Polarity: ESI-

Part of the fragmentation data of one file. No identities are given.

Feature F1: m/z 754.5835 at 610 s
754.584(100)

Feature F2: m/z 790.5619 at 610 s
790.562(100)

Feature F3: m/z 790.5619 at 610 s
754.586(26), 790.561(100)

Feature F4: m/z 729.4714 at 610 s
729.471(100)

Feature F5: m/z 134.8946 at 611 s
99.926(6), 134.895(100)

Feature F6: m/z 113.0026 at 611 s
68.996(100)

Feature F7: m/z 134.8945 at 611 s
134.895(100)

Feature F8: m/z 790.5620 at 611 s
99.926(29), 100.934(16), 112.986(43), 113.003(7), 113.926(5), 115.921(100), 116.921(11), 116.928(77), 117.929(9), 118.900(6)
132.900(5), 134.895(85), 135.895(10), 136.892(30), 139.002(6), 144.923(22), 150.890(9), 231.932(5), 662.413(5), 790.562(7)

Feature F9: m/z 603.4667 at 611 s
603.467(100)

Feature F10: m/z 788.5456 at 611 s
788.546(100)

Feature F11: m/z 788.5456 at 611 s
752.569(32), 788.546(100)

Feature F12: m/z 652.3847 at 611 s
616.407(53), 652.383(100)

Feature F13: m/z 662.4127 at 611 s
662.413(100)

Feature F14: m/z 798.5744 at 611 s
798.574(100)

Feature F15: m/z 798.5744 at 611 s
752.569(100), 798.570(9)

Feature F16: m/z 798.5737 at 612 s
752.569(100), 798.566(9)

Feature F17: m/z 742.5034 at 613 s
742.503(100)

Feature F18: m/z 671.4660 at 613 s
563.335(1), 671.466(100)

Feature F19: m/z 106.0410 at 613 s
106.041(100)

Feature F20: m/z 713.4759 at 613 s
713.476(100)

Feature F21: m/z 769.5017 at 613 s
769.502(100)

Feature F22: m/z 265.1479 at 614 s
96.960(100), 265.148(64)

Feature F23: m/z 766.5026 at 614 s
766.503(100)

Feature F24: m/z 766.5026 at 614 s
279.233(100), 766.505(86)

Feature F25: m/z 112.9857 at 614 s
68.996(100), 112.986(5)

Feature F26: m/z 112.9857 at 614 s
68.996(100), 112.986(5)

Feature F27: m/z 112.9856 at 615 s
68.995(100), 112.986(5)

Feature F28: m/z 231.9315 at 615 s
99.926(91), 115.921(100), 187.942(94)

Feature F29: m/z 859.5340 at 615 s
859.534(100)

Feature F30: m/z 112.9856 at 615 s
68.996(100), 112.986(6)

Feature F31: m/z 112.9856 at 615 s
68.995(100), 112.986(5)

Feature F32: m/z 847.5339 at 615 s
847.534(100)

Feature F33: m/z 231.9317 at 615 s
231.932(100)

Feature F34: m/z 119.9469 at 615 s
119.947(100)

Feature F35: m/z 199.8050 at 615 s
193.816(5), 195.811(83), 197.808(100), 199.805(46)

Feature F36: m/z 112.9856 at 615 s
68.995(100), 112.986(4)

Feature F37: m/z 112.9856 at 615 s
68.995(100), 112.986(5)

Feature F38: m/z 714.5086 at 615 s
714.509(100)

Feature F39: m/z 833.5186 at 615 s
833.519(100)

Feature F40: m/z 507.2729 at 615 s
507.273(100)

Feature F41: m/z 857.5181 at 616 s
857.518(100)

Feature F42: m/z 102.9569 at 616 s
102.957(100)

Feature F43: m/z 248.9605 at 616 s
248.960(100)

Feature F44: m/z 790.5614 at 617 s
754.583(24), 790.561(100)

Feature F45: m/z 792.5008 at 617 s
235.182(21), 252.208(27), 270.219(24), 682.488(29), 712.499(100)

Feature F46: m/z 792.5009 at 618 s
792.501(100)

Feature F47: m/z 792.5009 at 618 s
235.181(14), 270.219(12), 366.251(16), 384.262(47), 414.272(16), 682.488(20), 712.498(78), 754.583(13), 756.519(31), 792.511(100)

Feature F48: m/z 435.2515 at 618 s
435.252(100)

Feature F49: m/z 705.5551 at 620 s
705.555(100)

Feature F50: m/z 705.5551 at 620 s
78.959(100), 152.012(8), 170.022(9), 705.556(46)

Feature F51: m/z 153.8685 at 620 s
153.868(100)
